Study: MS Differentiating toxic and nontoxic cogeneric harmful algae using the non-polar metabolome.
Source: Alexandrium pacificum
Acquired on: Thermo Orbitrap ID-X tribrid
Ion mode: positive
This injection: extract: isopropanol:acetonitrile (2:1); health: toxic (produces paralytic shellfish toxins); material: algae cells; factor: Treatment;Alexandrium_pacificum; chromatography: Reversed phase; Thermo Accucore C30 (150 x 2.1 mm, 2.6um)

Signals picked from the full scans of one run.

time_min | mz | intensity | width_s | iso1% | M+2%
7.41 | 845.663 | 3.3e6 | 4 | 49 | 16
7.41 | 862.750 | 1.9e6 | 10 | - | -
7.41 | 868.739 | 1.6e6 | 4 | 61 | -
7.41 | 1036.833 | 1.5e6 | 7 | 75 | 27
7.41 | 748.661 | 7.5e5 | 6 | 64 | -
7.41 | 661.556 | 6.2e5 | 6 | 34 | -
7.41 | 1715.403 | 5.9e5 | 3 | - | -
7.42 | 918.755 | 3.2e6 | 3 | 77 | 32
7.42 | 868.721 | 7.1e5 | 4 | - | -
7.42 | 932.770 | 6.2e5 | 3 | - | -
7.43 | 888.766 | 1.2e6 | 13 | 59 | -
7.43 | 1431.138 | 9.5e5 | 5 | 107 | 56
7.43 | 810.734 | 8.9e5 | 4 | 58 | -
7.43 | 1768.367 | 6.8e5 | 5 | 158 | 98
7.44 | 712.645 | 3.7e6 | 4 | 50 | -
7.44 | 776.677 | 1.6e6 | 4 | 53 | 11
7.44 | 1763.412 | 1.4e6 | 3 | 134 | 74
7.44 | 946.786 | 1.2e6 | 4 | 69 | -
7.44 | 782.724 | 1.1e6 | 4 | 67 | -
7.44 | 939.785 | 9.9e5 | 7 | - | -
7.44 | 969.774 | 9.8e5 | 4 | - | -
7.44 | 1713.396 | 8.1e5 | 4 | 98 | -
7.44 | 896.770 | 7.1e5 | 6 | 68 | -
7.44 | 796.739 | 7.0e5 | 4 | - | -
7.44 | 1737.397 | 6.4e5 | 3 | 124 | 101
7.44 | 897.838 | 6.3e5 | 3 | 58 | -
7.44 | 1217.387 | 5.8e5 | 3 | 76 | -
7.45 | 1024.833 | 4.0e6 | 4 | 85 | 28
7.45 | 852.708 | 2.7e6 | 4 | 76 | 21
7.45 | 999.821 | 2.5e6 | 4 | - | -
7.45 | 1377.383 | 1.3e6 | 4 | 136 | 25
7.45 | 1813.427 | 1.1e6 | 3 | 145 | -
7.45 | 956.791 | 8.6e5 | 7 | 62 | -
7.45 | 1787.413 | 7.8e5 | 3 | 111 | -
7.45 | 1487.200 | 6.6e5 | 5 | 95 | 61
7.45 | 948.765 | 6.3e5 | 4 | 62 | 70
7.45 | 911.653 | 5.9e5 | 4 | 71 | -
7.46 | 945.694 | 3.3e6 | 5 | 71 | 25
7.46 | 826.692 | 2.8e6 | 4 | 70 | 27
7.46 | 987.821 | 1.8e6 | 4 | - | -
7.46 | 892.796 | 1.4e6 | 3 | 50 | -
7.46 | 972.802 | 1.3e6 | 3 | 68 | -
7.46 | 670.635 | 7.2e5 | 4 | - | -
7.46 | 1792.368 | 5.8e5 | 3 | 83 | 85
7.46 | 1518.078 | 5.7e5 | 4 | 57 | -
7.47 | 958.786 | 1.2e6 | 4 | 78 | -
7.47 | 871.736 | 6.7e5 | 4 | 57 | -
7.47 | 1567.038 | 3.7e6 | 5 | 105 | 53
7.47 | 866.781 | 2.4e6 | 4 | 61 | 21
7.47 | 1018.786 | 2.2e6 | 4 | 78 | 32
7.47 | 788.656 | 1.1e6 | 4 | 55 | 14
7.47 | 1461.184 | 6.9e5 | 6 | 135 | 100
7.48 | 1068.802 | 2.8e6 | 4 | 78 | 28
7.48 | 884.771 | 2.0e6 | 4 | 62 | 26
7.48 | 898.786 | 1.3e6 | 4 | 83 | -
7.48 | 1544.093 | 1.2e6 | 4 | 135 | 51
7.48 | 808.739 | 8.9e5 | 4 | 53 | -
7.49 | 1431.000 | 7.0e5 | 3 | 100 | 53
7.49 | 842.724 | 5.6e5 | 3 | 64 | -
7.50 | 764.677 | 2.2e6 | 4 | 52 | 14
7.50 | 786.734 | 2.2e6 | 4 | 61 | 17
7.50 | 873.838 | 1.9e6 | 4 | 65 | 19
7.50 | 997.726 | 1.8e6 | 3 | 74 | 31
7.50 | 819.648 | 1.4e6 | 3 | 66 | 29
7.50 | 940.796 | 1.4e6 | 3 | 75 | -
7.50 | 1062.849 | 1.2e6 | 4 | 83 | 30
7.50 | 1076.864 | 1.0e6 | 3 | 47 | 35
7.50 | 1020.802 | 6.3e5 | 4 | 76 | -
7.51 | 887.854 | 1.1e6 | 4 | 71 | 24
7.51 | 1591.175 | 7.4e5 | 5 | 107 | 64
7.51 | 792.687 | 6.5e5 | 5 | 50 | -
7.51 | 1020.880 | 6.2e5 | 4 | 79 | -
7.53 | 937.870 | 3.3e6 | 4 | 63 | 23
7.53 | 962.817 | 2.9e6 | 4 | 74 | -
7.53 | 976.833 | 1.7e6 | 4 | 68 | -
7.53 | 894.755 | 1.1e6 | 6 | - | -
7.53 | 920.770 | 6.4e5 | 4 | - | -
7.53 | 1419.137 | 5.8e5 | 4 | 111 | 51
7.54 | 878.723 | 3.1e6 | 4 | 52 | 23
7.54 | 897.695 | 1.7e6 | 3 | 70 | -
7.54 | 922.786 | 7.4e5 | 4 | - | -
7.55 | 890.781 | 3.1e6 | 5 | 60 | -
7.55 | 1444.062 | 1.8e6 | 4 | 83 | 53
7.55 | 948.713 | 1.5e6 | 7 | 51 | -
7.55 | 1765.429 | 1.1e6 | 4 | 119 | 78
7.55 | 1791.444 | 8.5e5 | 3 | 125 | 53
7.55 | 1815.445 | 8.4e5 | 4 | 149 | 85
7.55 | 1229.973 | 8.2e5 | 5 | 33 | -
7.55 | 869.721 | 8.2e5 | 6 | 74 | -
7.55 | 937.669 | 6.3e5 | 4 | 61 | -
7.55 | 974.875 | 5.7e5 | 5 | - | -
7.55 | 973.805 | 5.5e5 | 4 | - | -
7.56 | 928.739 | 3.2e6 | 4 | 60 | 18
7.56 | 1026.849 | 2.1e6 | 7 | 85 | 37
7.56 | 960.859 | 8.4e5 | 5 | 85 | -
7.56 | 1290.406 | 6.7e5 | 3 | 106 | 66
7.56 | 1228.969 | 6.4e5 | 6 | - | -
7.56 | 1293.404 | 6.4e5 | 3 | - | -
7.57 | 1012.833 | 3.3e6 | 5 | 71 | 24
7.57 | 945.764 | 2.4e6 | 7 | - | -
7.57 | 934.844 | 1.8e6 | 6 | 65 | 22
7.57 | 1689.398 | 1.3e6 | 3 | 151 | 69
7.57 | 1044.802 | 1.1e6 | 4 | 77 | 33
7.57 | 948.859 | 9.1e5 | 6 | 66 | -
7.57 | 1694.352 | 7.1e5 | 3 | 108 | 69
7.57 | 931.758 | 6.1e5 | 13 | - | -
7.58 | 904.739 | 3.2e6 | 4 | 65 | 16
7.58 | 818.724 | 2.8e6 | 4 | 55 | 19
7.58 | 1470.077 | 1.9e6 | 5 | 81 | 49
7.58 | 1451.402 | 1.4e6 | 4 | 137 | -
7.58 | 848.734 | 1.4e6 | 3 | 51 | 17
7.58 | 846.755 | 1.1e6 | 3 | 54 | -
7.58 | 980.770 | 1.1e6 | 4 | 86 | 24
7.58 | 841.769 | 8.2e5 | 6 | - | -
7.58 | 1739.413 | 8.0e5 | 3 | 102 | 72
7.58 | 1563.351 | 7.1e5 | 3 | 139 | -
7.58 | 1466.418 | 6.4e5 | 3 | 73 | 45
7.58 | 958.843 | 5.5e5 | 3 | - | -
7.58 | 884.771 | 2.7e6 | 4 | 66 | 22
7.58 | 898.750 | 1.3e6 | 4 | 62 | 28
7.58 | 819.648 | 1.2e6 | 4 | 56 | -
7.58 | 1475.200 | 1.1e6 | 4 | 125 | 53
7.58 | 1613.366 | 1.1e6 | 3 | 111 | 61
7.58 | 1501.216 | 7.5e5 | 4 | 111 | 54
7.58 | 1663.382 | 7.1e5 | 4 | 123 | -
7.58 | 1639.380 | 7.0e5 | 3 | 97 | 52
7.58 | 839.754 | 6.5e5 | 7 | - | -
7.58 | 1568.307 | 6.0e5 | 3 | 101 | 44
7.58 | 495.441 | 5.3e5 | 3 | - | -
7.59 | 898.786 | 2.0e6 | 5 | 55 | 18
7.59 | 954.755 | 1.7e6 | 6 | 93 | 32
7.59 | 726.661 | 1.6e6 | 4 | 47 | -
7.59 | 869.743 | 1.4e6 | 3 | 19 | -
7.59 | 828.708 | 1.3e6 | 9 | 63 | -
7.59 | 1618.322 | 8.6e5 | 3 | 95 | 66
7.59 | 752.677 | 8.1e5 | 7 | 49 | -
7.59 | 896.770 | 6.4e5 | 4 | 63 | -
7.60 | 802.692 | 1.6e6 | 4 | 57 | 17
7.60 | 812.734 | 1.1e6 | 6 | 68 | -
7.60 | 938.781 | 5.5e5 | 7 | - | -
7.61 | 1407.138 | 2.5e6 | 4 | 92 | 55
7.61 | 995.789 | 9.2e5 | 4 | - | -
7.62 | 1459.169 | 2.4e6 | 4 | 105 | 50
7.62 | 866.781 | 1.5e6 | 4 | 78 | 19
7.62 | 1520.093 | 8.6e5 | 3 | 86 | 46
7.62 | 871.737 | 6.5e5 | 7 | 55 | -
7.63 | 900.744 | 1.3e6 | 3 | 77 | -
7.63 | 1792.448 | 6.9e5 | 3 | - | -
7.64 | 736.718 | 3.2e6 | 3 | 53 | 14
7.64 | 823.823 | 2.9e6 | 4 | 62 | 15
7.64 | 837.839 | 2.0e6 | 4 | 55 | -
7.64 | 920.771 | 1.8e6 | 4 | - | -
7.64 | 1817.460 | 1.3e6 | 3 | 110 | 71
7.64 | 1767.443 | 1.1e6 | 4 | 96 | -
7.64 | 1773.403 | 7.4e5 | 4 | - | -
7.64 | 949.805 | 6.8e5 | 3 | - | -
7.65 | 1038.849 | 3.6e6 | 3 | 68 | -
7.65 | 1489.216 | 3.1e6 | 4 | 120 | 52
7.65 | 971.780 | 2.4e6 | 4 | 29 | -
7.65 | 1052.864 | 2.2e6 | 3 | 79 | 25
7.65 | 1515.232 | 2.1e6 | 4 | 103 | 44
7.65 | 974.729 | 2.0e6 | 4 | - | -
7.65 | 996.802 | 8.9e5 | 4 | - | -
7.65 | 1132.854 | 8.2e5 | 8 | - | -
7.65 | 998.818 | 7.9e5 | 3 | 55 | -
7.65 | 1742.432 | 7.2e5 | 6 | - | -
7.65 | 1867.476 | 6.9e5 | 3 | 116 | 91
7.66 | 1458.078 | 1.5e6 | 4 | 80 | 38
7.66 | 1455.033 | 6.7e5 | 4 | 100 | 54
7.67 | 1070.817 | 3.0e6 | 4 | 82 | 37
7.67 | 1496.093 | 1.4e6 | 4 | 107 | 53
7.67 | 878.724 | 1.0e6 | 4 | 83 | -
7.67 | 1021.805 | 6.2e5 | 3 | - | -
7.68 | 772.649 | 2.1e6 | 4 | 55 | -
7.68 | 1484.093 | 1.2e6 | 4 | 88 | 44
7.68 | 1120.833 | 1.1e6 | 3 | 81 | 40
7.68 | 778.692 | 9.8e5 | 6 | 52 | -
7.68 | 930.755 | 6.4e5 | 12 | - | -
7.69 | 1525.421 | 9.2e5 | 4 | 132 | -
7.70 | 926.817 | 3.7e6 | 7 | 57 | 19
7.70 | 847.679 | 3.0e6 | 7 | 69 | 18
7.70 | 1133.857 | 8.5e5 | 7 | - | -
7.70 | 1572.124 | 8.4e5 | 4 | 134 | 77
7.70 | 1615.382 | 5.5e5 | 4 | 138 | 76
7.70 | 1433.015 | 2.8e6 | 4 | 107 | 53
7.70 | 845.733 | 1.3e6 | 7 | - | -
7.70 | 1546.109 | 9.1e5 | 6 | 93 | 65
7.70 | 1667.413 | 7.4e5 | 6 | 148 | -
7.70 | 1672.368 | 6.1e5 | 2 | 96 | 53
7.71 | 874.698 | 2.5e6 | 4 | 40 | -
7.71 | 1038.885 | 1.0e6 | 4 | 78 | -
7.71 | 875.854 | 9.6e5 | 3 | 37 | -
7.71 | 788.750 | 9.5e5 | 4 | 73 | -
7.71 | 1723.388 | 6.9e5 | 3 | 69 | -
7.71 | 872.771 | 5.5e5 | 4 | 82 | -
7.72 | 752.692 | 3.3e6 | 4 | 59 | 14
7.72 | 896.770 | 2.3e6 | 3 | 56 | -
7.72 | 766.708 | 1.9e6 | 4 | 56 | -
7.72 | 682.614 | 1.7e6 | 4 | 31 | -
7.72 | 949.726 | 1.3e6 | 3 | 83 | -
7.72 | 665.587 | 1.2e6 | 4 | 61 | -
7.72 | 890.781 | 1.2e6 | 6 | 70 | -
7.72 | 1717.429 | 1.0e6 | 4 | 145 | -
7.72 | 1743.444 | 9.4e5 | 4 | 108 | 103
7.72 | 939.684 | 7.4e5 | 4 | - | -
7.73 | 924.802 | 1.5e6 | 4 | - | -
7.73 | 965.837 | 7.6e5 | 6 | - | -
7.73 | 1583.335 | 6.3e5 | 4 | 122 | -
7.73 | 1793.460 | 5.9e5 | 5 | 106 | -
7.74 | 1819.475 | 4.1e6 | 4 | 138 | 97
7.74 | 997.795 | 3.5e6 | 4 | 20 | -
7.74 | 902.760 | 2.9e6 | 4 | 49 | 22
7.74 | 1028.864 | 2.7e6 | 4 | 69 | 39
7.74 | 1769.459 | 2.3e6 | 4 | 121 | 72
7.74 | 947.779 | 1.8e6 | 5 | 73 | -
7.74 | 804.708 | 1.7e6 | 5 | 51 | -
7.74 | 1845.490 | 1.4e6 | 3 | 157 | 73
7.74 | 173.449 | 1.3e6 | 6 | - | -
7.74 | 1641.397 | 1.2e6 | 5 | 123 | 51
7.74 | 940.797 | 1.1e6 | 4 | 59 | -
7.74 | 960.802 | 8.9e5 | 6 | 58 | -
7.74 | 798.719 | 8.1e5 | 4 | - | -
7.74 | 1669.420 | 7.7e5 | 7 | - | -
7.74 | 959.782 | 7.5e5 | 5 | 67 | -
7.74 | 957.774 | 6.8e5 | 5 | - | -
7.74 | 909.766 | 5.8e5 | 4 | - | -
7.75 | 854.724 | 2.7e6 | 9 | 43 | -
7.75 | 1078.880 | 2.6e6 | 4 | 108 | 46
7.75 | 974.817 | 1.8e6 | 4 | 78 | -
7.75 | 1895.506 | 1.6e6 | 3 | 120 | 97
7.75 | 894.812 | 1.1e6 | 6 | - | -
7.75 | 1901.466 | 9.4e5 | 3 | - | -
7.75 | 1446.078 | 8.3e5 | 5 | 90 | -
7.75 | 1824.431 | 7.6e5 | 6 | 143 | 102
7.75 | 1692.416 | 7.6e5 | 5 | 68 | -
7.75 | 1022.817 | 7.2e5 | 5 | - | -
7.75 | 495.441 | 5.8e5 | 3 | - | -
7.76 | 1919.506 | 1.7e6 | 4 | 139 | 98
7.76 | 1946.525 | 1.5e6 | 3 | 60 | -
7.76 | 745.632 | 1.5e6 | 6 | 64 | -
7.76 | 850.786 | 1.3e6 | 5 | 76 | -
7.76 | 1023.821 | 8.9e5 | 6 | - | -
7.76 | 796.739 | 8.0e5 | 3 | 71 | -
7.76 | 623.503 | 7.9e5 | 3 | - | -
7.76 | 1874.445 | 7.5e5 | 4 | 165 | -
7.76 | 1110.869 | 5.5e5 | 6 | - | -
7.77 | 895.758 | 4.2e6 | 6 | - | -
7.77 | 836.770 | 2.5e6 | 4 | 46 | 23
7.77 | 1024.833 | 1.4e6 | 4 | 75 | -
7.77 | 948.793 | 1.1e6 | 3 | - | -
7.77 | 698.666 | 8.8e5 | 4 | 52 | -
7.77 | 956.771 | 6.9e5 | 5 | - | -
7.77 | 1945.523 | 6.8e5 | 4 | - | -
7.78 | 672.596 | 1.5e6 | 4 | 49 | -
7.78 | 880.739 | 1.3e6 | 8 | 59 | -
7.78 | 895.816 | 8.2e5 | 4 | - | -
7.78 | 989.700 | 6.8e5 | 5 | 69 | -
7.78 | 1435.158 | 6.0e5 | 3 | - | -
7.79 | 1134.870 | 2.3e6 | 6 | 69 | 25
7.79 | 999.741 | 1.4e6 | 6 | 97 | 33
7.79 | 762.734 | 6.2e5 | 3 | 49 | -
7.80 | 1498.109 | 1.3e6 | 5 | 109 | 64
7.80 | 1439.444 | 7.6e5 | 3 | 86 | 89
7.81 | 1599.440 | 6.4e5 | 4 | - | -
7.81 | 1694.430 | 5.5e5 | 9 | - | -
7.81 | 912.802 | 4.0e6 | 4 | - | -
7.81 | 797.663 | 3.2e6 | 4 | 63 | 15
7.81 | 876.802 | 3.0e6 | 4 | 71 | 20
7.81 | 847.679 | 2.9e6 | 4 | 63 | 17
7.81 | 926.817 | 2.3e6 | 5 | - | -
7.81 | 820.739 | 1.1e6 | 4 | - | -
7.81 | 1600.440 | 1.0e6 | 3 | 129 | 104
7.81 | 821.743 | 9.5e5 | 4 | - | -
7.81 | 771.648 | 7.3e5 | 7 | - | -
7.81 | 1618.400 | 5.7e5 | 3 | - | -
7.81 | 1623.356 | 5.4e5 | 6 | - | -
7.82 | 871.758 | 5.8e5 | 3 | - | -
7.84 | 413.266 | 6.1e5 | 5 | 38 | -
7.85 | 928.775 | 1.9e6 | 4 | 73 | 23
7.85 | 857.743 | 8.5e5 | 11 | 34 | -
7.85 | 1461.184 | 6.8e5 | 4 | 89 | 56
7.85 | 1586.161 | 5.5e5 | 4 | 116 | 58
7.86 | 922.777 | 3.4e6 | 4 | - | -
7.86 | 1148.864 | 1.7e6 | 3 | 84 | 40
7.86 | 975.741 | 1.6e6 | 3 | 63 | 28
7.86 | 925.726 | 1.6e6 | 3 | 58 | 24
7.86 | 479.392 | 1.4e6 | 10 | - | -
7.86 | 866.781 | 1.2e6 | 4 | 51 | -
7.86 | 1160.885 | 1.1e6 | 10 | 74 | -
7.86 | 991.852 | 1.0e6 | 4 | - | -
7.86 | 1004.864 | 8.7e5 | 4 | 84 | 32
7.86 | 974.853 | 6.1e5 | 3 | 71 | 25
7.86 | 947.790 | 6.0e5 | 2 | - | -
7.87 | 892.797 | 2.1e6 | 6 | 60 | -
7.87 | 906.755 | 1.6e6 | 7 | 63 | -
7.87 | 932.770 | 7.7e5 | 5 | - | -
7.87 | 962.875 | 7.6e5 | 4 | 81 | 35
7.87 | 1072.833 | 7.1e5 | 5 | 94 | -
7.88 | 1136.885 | 1.7e6 | 8 | - | -
7.88 | 1054.880 | 1.0e6 | 4 | 71 | 28
7.88 | 684.650 | 5.4e5 | 3 | 46 | -
7.89 | 849.695 | 2.8e6 | 6 | 53 | 22
7.89 | 1040.864 | 1.7e6 | 4 | 57 | 21
7.89 | 946.777 | 1.2e6 | 4 | - | -
7.89 | 876.765 | 1.1e6 | 4 | 82 | -
7.89 | 930.840 | 1.1e6 | 5 | - | -
7.89 | 873.774 | 8.3e5 | 4 | - | -
7.90 | 1700.400 | 1.3e6 | 4 | 138 | -
7.90 | 1650.383 | 6.3e5 | 4 | 117 | 76
7.91 | 1619.413 | 3.7e6 | 3 | 99 | 72
7.91 | 1645.428 | 2.4e6 | 3 | - | -
7.91 | 847.749 | 2.4e6 | 4 | 30 | -
7.91 | 1674.384 | 1.5e6 | 4 | 131 | 57
7.91 | 1771.475 | 1.2e6 | 7 | 126 | -
7.91 | 1624.369 | 1.0e6 | 4 | 135 | 86
7.92 | 912.802 | 2.4e6 | 4 | - | -
7.92 | 874.786 | 2.0e6 | 3 | 55 | -
7.92 | 926.781 | 1.8e6 | 4 | 78 | 36
7.92 | 924.802 | 1.7e6 | 3 | 58 | -
7.92 | 1486.109 | 1.6e6 | 5 | 93 | 52
7.92 | 1137.889 | 1.4e6 | 9 | - | -
7.92 | 923.790 | 1.4e6 | 4 | - | -
7.92 | 1514.462 | 1.4e6 | 5 | 60 | 41
7.92 | 860.771 | 1.3e6 | 2 | 46 | -
7.92 | 523.472 | 1.2e6 | 3 | 37 | -
7.92 | 840.766 | 1.1e6 | 6 | 71 | -
7.92 | 900.801 | 8.4e5 | 3 | 54 | -
7.92 | 1724.400 | 8.4e5 | 3 | 102 | -
7.92 | 950.814 | 8.0e5 | 8 | 91 | -
7.92 | 1694.432 | 7.4e5 | 3 | - | -
7.92 | 1512.462 | 7.1e5 | 5 | 115 | -
7.92 | 889.669 | 6.5e5 | 4 | - | -
7.92 | 859.750 | 6.3e5 | 3 | - | -
7.92 | 1777.434 | 6.2e5 | 8 | - | -
7.92 | 910.786 | 5.9e5 | 4 | - | -
7.92 | 545.457 | 5.9e5 | 4 | 54 | -
7.92 | 549.488 | 5.8e5 | 4 | 33 | -
7.92 | 909.765 | 5.5e5 | 3 | - | -
7.92 | 1745.460 | 2.7e6 | 3 | 156 | 74
7.92 | 1719.445 | 2.6e6 | 3 | 109 | 101
7.92 | 780.708 | 1.6e6 | 4 | 44 | -
7.92 | 173.448 | 1.1e6 | 6 | - | -
7.92 | 1643.413 | 6.4e5 | 4 | 142 | -
7.92 | 573.488 | 5.5e5 | 4 | - | -
7.93 | 856.739 | 1.6e6 | 9 | - | -
7.93 | 830.724 | 1.4e6 | 4 | 47 | -
7.93 | 1750.415 | 8.1e5 | 4 | 123 | 86
7.94 | 1574.161 | 1.7e6 | 4 | 76 | 49
7.94 | 754.692 | 1.6e6 | 4 | 60 | 22
7.95 | 1646.442 | 4.0e6 | 6 | 152 | -
7.95 | 1600.177 | 3.4e6 | 4 | 101 | 55
7.95 | 1475.200 | 2.1e6 | 4 | 88 | 46
7.95 | 1501.216 | 9.9e5 | 5 | 136 | 62
7.95 | 1023.821 | 8.0e5 | 2 | - | -
7.95 | 1025.873 | 6.9e5 | 4 | - | -
7.96 | 764.749 | 2.8e6 | 4 | 54 | 13
7.96 | 851.854 | 2.2e6 | 4 | 67 | 22
7.96 | 790.765 | 1.9e6 | 4 | 51 | 13
7.96 | 1174.880 | 1.9e6 | 4 | 77 | 44
7.96 | 865.870 | 1.4e6 | 4 | 67 | -
7.96 | 877.870 | 1.4e6 | 4 | 66 | 21
7.96 | 1673.455 | 1.2e6 | 4 | 82 | 98
7.96 | 686.612 | 9.4e5 | 4 | 41 | -
7.96 | 1000.869 | 7.5e5 | 4 | - | -
7.96 | 1024.869 | 5.8e5 | 4 | - | -
7.97 | 1773.486 | 1.4e6 | 7 | 70 | 46
7.97 | 891.886 | 1.1e6 | 4 | 54 | -
7.97 | 1030.880 | 1.1e6 | 4 | 77 | 37
7.97 | 949.795 | 1.0e6 | 3 | - | -
7.98 | 899.789 | 1.2e6 | 5 | - | -
7.98 | 1828.462 | 6.7e5 | 3 | 92 | 65
7.98 | 976.833 | 5.9e5 | 4 | 84 | -
7.98 | 1014.885 | 5.7e5 | 4 | 84 | -
7.98 | 1778.445 | 5.6e5 | 7 | 106 | 77
7.99 | 1016.864 | 1.4e6 | 5 | 79 | 33
7.99 | 1823.506 | 1.1e6 | 3 | 90 | 66
7.99 | 941.700 | 7.2e5 | 4 | 57 | 29
8.00 | 951.741 | 1.5e6 | 4 | 66 | 29
8.00 | 1187.904 | 9.7e5 | 8 | - | -
8.00 | 806.724 | 8.8e5 | 8 | 54 | 18
8.00 | 932.770 | 7.9e5 | 4 | 83 | -
8.00 | 1054.880 | 7.0e5 | 4 | - | -
8.00 | 974.817 | 5.8e5 | 3 | 75 | -
8.01 | 944.770 | 2.4e6 | 4 | 69 | -
8.01 | 1162.901 | 2.0e6 | 8 | 70 | 29
8.01 | 975.741 | 9.2e5 | 4 | 85 | 34
8.01 | 1186.901 | 7.9e5 | 9 | - | -
8.01 | 413.266 | 6.9e5 | 6 | - | -
8.01 | 1041.868 | 6.0e5 | 4 | 49 | -
8.02 | 479.392 | 1.5e6 | 12 | 20 | -
8.03 | 1138.901 | 1.2e6 | 9 | - | -
8.04 | 873.764 | 2.9e6 | 9 | 18 | -
8.04 | 966.848 | 1.1e6 | 4 | - | -
8.04 | 901.726 | 8.0e5 | 4 | - | -
8.04 | 1729.434 | 6.3e5 | 3 | 57 | -
8.04 | 980.863 | 6.3e5 | 4 | - | -
8.04 | 1725.482 | 5.9e5 | 2 | - | -
8.04 | 1697.460 | 1.1e6 | 4 | 126 | 78
8.04 | 1676.400 | 5.4e5 | 4 | 104 | 58
8.05 | 1022.817 | 3.5e6 | 4 | 73 | 29
